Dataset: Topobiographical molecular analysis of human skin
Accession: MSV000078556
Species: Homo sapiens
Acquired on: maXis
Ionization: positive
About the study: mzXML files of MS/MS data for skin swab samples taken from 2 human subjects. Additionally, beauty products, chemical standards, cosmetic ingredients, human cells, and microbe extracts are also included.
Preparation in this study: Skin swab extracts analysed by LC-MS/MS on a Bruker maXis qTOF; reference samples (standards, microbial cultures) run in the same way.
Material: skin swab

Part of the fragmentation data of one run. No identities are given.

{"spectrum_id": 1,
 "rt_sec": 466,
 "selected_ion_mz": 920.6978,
 "mass": [920.687, 789.988, 677.974, 565.963, 453.950, 433.945, 321.928, 247.932, 791.000, 769.994, 545.955, 454.935, 675.985, 342.918, 319.932, 229.921, 678.980, 256.966, 566.951, 431.955, 657.974, 903.665, 341.930, 451.952, 543.964, 299.930, 515.964, 268.924, 245.934, 175.990, 317.931, 413.933, 436.946, 756.012, 904.666, 250.912],
 "abundance": [100, 67, 38, 29, 22, 17, 17, 13, 12, 11, 11, 11, 10, 10, 10, 10, 9, 8, 8, 7, 7, 7, 7, 7, 6, 5, 5, 5, 5, 5, 5, 4, 4, 4, 4, 4]}

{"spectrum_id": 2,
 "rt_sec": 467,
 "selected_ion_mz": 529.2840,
 "mass": [529.277, 142.938, 450.420, 526.373, 371.251, 398.270, 119.086, 149.133, 526.435, 362.257, 453.289, 219.141, 527.381, 153.048, 197.119, 203.095, 273.253, 325.246, 123.043, 192.110, 304.224, 321.218, 425.325, 176.122, 226.817, 259.192, 362.291, 381.265, 221.190, 326.219, 326.255, 487.270, 488.250, 507.242, 95.049, 165.130],
 "abundance": [100, 11, 4, 4, 4, 4, 4, 3, 3, 3, 3, 3, 3, 3, 3, 3, 3, 3, 3, 3, 3, 3, 3, 2, 2, 2, 2, 2, 2, 2, 2, 2, 2, 2, 2, 2]}

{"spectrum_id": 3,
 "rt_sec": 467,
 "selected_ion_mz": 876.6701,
 "mass": [876.659, 860.650, 859.641, 357.325, 874.613, 851.625, 273.184, 363.715, 133.090, 483.289, 265.192, 403.242, 433.294, 484.282, 113.040, 117.093, 449.288, 598.402, 171.132, 177.110, 368.241, 370.430, 405.985, 406.863, 465.364, 772.594, 861.647, 319.226, 353.277, 615.452, 635.374, 221.147, 353.218, 485.249, 313.315, 466.328],
 "abundance": [100, 10, 8, 7, 5, 4, 4, 4, 4, 4, 4, 4, 4, 4, 4, 4, 4, 4, 3, 3, 3, 3, 3, 3, 3, 3, 3, 3, 3, 3, 3, 3, 3, 3, 3, 3]}

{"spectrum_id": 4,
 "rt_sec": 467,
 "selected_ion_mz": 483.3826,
 "mass": [481.361, 483.377, 480.350, 195.126, 383.310, 105.073, 166.085, 313.272, 321.261, 181.155, 229.149, 239.148, 449.264, 220.138, 397.296, 465.372, 163.146, 191.100, 215.120, 249.176, 275.202, 322.824, 141.115, 185.134, 196.141, 336.172, 423.156, 451.331, 467.360, 142.936, 337.220, 405.355, 283.218, 481.652],
 "abundance": [100, 48, 17, 13, 8, 7, 6, 6, 6, 6, 6, 6, 6, 6, 6, 6, 5, 5, 5, 5, 5, 5, 5, 5, 5, 5, 5, 5, 5, 5, 4, 4, 4, 4]}

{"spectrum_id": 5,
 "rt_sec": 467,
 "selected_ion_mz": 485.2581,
 "mass": [485.252, 483.375, 195.126, 482.363, 133.103, 142.936, 248.963, 124.078, 169.158, 357.298, 112.089, 137.134, 287.234, 325.200, 126.917, 239.237, 451.390, 124.938, 283.255, 383.130, 399.176, 452.345, 445.366, 469.340, 451.345, 405.360],
 "abundance": [100, 62, 16, 13, 10, 10, 9, 8, 8, 8, 7, 7, 7, 7, 7, 7, 7, 7, 7, 7, 7, 7, 6, 6, 5, 5]}

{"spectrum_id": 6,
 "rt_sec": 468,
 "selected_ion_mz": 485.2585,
 "mass": [485.253, 483.376, 482.363, 195.123, 142.934, 339.296, 405.348, 321.211, 133.083, 104.989, 214.168, 181.093, 185.160, 193.162, 133.030, 136.123, 196.132, 361.326, 434.453, 141.113, 175.126, 191.185, 376.165, 383.815, 409.792, 421.285, 441.267, 481.315, 170.986, 209.121, 241.135, 270.800, 307.259, 394.376, 401.153, 469.320],
 "abundance": [100, 14, 5, 4, 2, 2, 2, 1, 1, 1, 1, 1, 1, 1, 1, 1, 1, 1, 1, 1, 1, 1, 1, 1, 1, 1, 1, 1, 1, 1, 1, 1, 1, 1, 1, 1]}

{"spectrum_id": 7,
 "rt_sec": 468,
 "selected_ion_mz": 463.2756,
 "mass": [383.311, 384.315, 463.273, 313.273, 361.349, 358.192, 461.364, 199.036, 165.158, 157.066, 166.013, 151.094, 199.126, 221.133, 314.281, 175.152, 115.113, 153.161, 203.192, 210.200, 319.226, 94.063, 128.980, 171.012, 188.097, 214.153, 336.176, 357.198, 363.338, 380.213, 385.320, 239.148, 289.239, 295.302, 435.392, 447.365],
 "abundance": [100, 24, 10, 8, 5, 5, 5, 5, 5, 4, 4, 4, 4, 4, 4, 4, 4, 4, 4, 4, 4, 4, 4, 4, 4, 4, 4, 4, 4, 4, 4, 3, 3, 3, 3, 3]}

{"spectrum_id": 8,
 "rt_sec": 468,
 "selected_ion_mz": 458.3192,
 "mass": [361.330, 151.096, 363.338, 425.325, 362.333, 378.352, 299.306, 313.273, 188.128, 133.082, 309.300, 152.108, 211.242, 380.207, 123.114, 455.199, 341.298, 381.326, 104.065, 109.064, 187.104, 233.054, 351.172, 441.375, 206.142, 111.112, 119.086, 145.101, 189.159, 199.145, 202.176, 203.141, 379.363, 455.348, 121.099, 149.131],
 "abundance": [100, 27, 15, 12, 10, 10, 9, 9, 7, 7, 6, 6, 6, 6, 5, 5, 5, 5, 5, 5, 5, 5, 5, 5, 4, 4, 4, 4, 4, 4, 4, 4, 4, 4, 4, 4]}

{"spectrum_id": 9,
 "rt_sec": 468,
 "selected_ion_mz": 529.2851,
 "mass": [142.936, 485.250, 406.391, 487.247, 317.091, 288.203, 354.243, 486.249, 277.217, 181.077, 274.256, 475.302, 165.082, 303.192, 152.115, 287.122, 518.289, 124.044, 132.107, 425.331, 473.427, 497.239, 509.357, 518.864, 95.082, 317.254, 384.232, 407.389, 489.115, 511.405, 111.125, 212.246, 213.116, 289.259, 295.135, 321.279],
 "abundance": [100, 66, 55, 51, 47, 46, 45, 39, 36, 33, 33, 33, 32, 32, 30, 29, 29, 28, 28, 28, 28, 28, 28, 28, 26, 26, 26, 26, 26, 26, 25, 25, 25, 25, 25, 25]}

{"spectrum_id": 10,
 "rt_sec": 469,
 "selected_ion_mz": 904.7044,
 "mass": [485.252, 231.191, 173.153, 486.253, 383.312, 767.474, 465.331, 463.272, 289.236, 887.684, 115.113, 174.157, 259.204, 564.351, 195.098, 464.263, 283.258, 530.291, 828.632, 175.135, 431.858, 693.469, 321.206, 394.262, 812.946, 889.632, 142.943, 172.020, 290.159, 384.316, 483.258, 688.462, 101.095, 114.993, 147.110, 191.169],
 "abundance": [100, 54, 34, 19, 18, 18, 17, 16, 14, 13, 12, 12, 12, 12, 11, 11, 11, 11, 11, 10, 10, 10, 10, 10, 10, 10, 9, 9, 9, 9, 9, 9, 9, 9, 9, 9]}

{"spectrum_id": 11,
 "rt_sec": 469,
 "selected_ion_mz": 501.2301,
 "mass": [501.226, 405.366, 195.122, 498.358, 484.372, 361.322, 406.360, 93.074, 483.366, 115.040, 210.122, 499.260, 213.060, 367.329, 422.384, 278.178, 285.276, 430.315, 485.373, 419.231, 499.383, 109.097, 134.006, 300.232, 346.201, 374.259, 400.289, 193.178, 480.357, 227.128, 314.284, 313.273, 499.359],
 "abundance": [100, 23, 17, 13, 12, 11, 10, 10, 9, 9, 9, 9, 8, 8, 8, 8, 8, 8, 8, 7, 7, 7, 7, 7, 7, 7, 7, 7, 6, 6, 6, 5, 5]}

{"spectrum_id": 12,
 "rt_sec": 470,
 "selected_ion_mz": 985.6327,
 "mass": [485.252, 486.256, 487.253, 985.620, 405.294, 142.937, 229.155, 383.322, 373.245, 384.313, 447.314, 469.279, 528.340, 488.253, 523.364, 462.336, 549.379, 135.079, 397.200, 522.216, 190.137, 290.101, 379.101, 385.703, 944.478, 268.127, 421.248, 484.732, 709.396, 720.486, 513.339, 464.266, 545.338, 982.551, 524.383, 981.679],
 "abundance": [100, 25, 12, 5, 3, 3, 2, 2, 2, 2, 2, 2, 2, 2, 2, 2, 2, 2, 2, 2, 2, 2, 2, 2, 2, 2, 2, 2, 2, 2, 1, 1, 1, 1, 1, 1]}
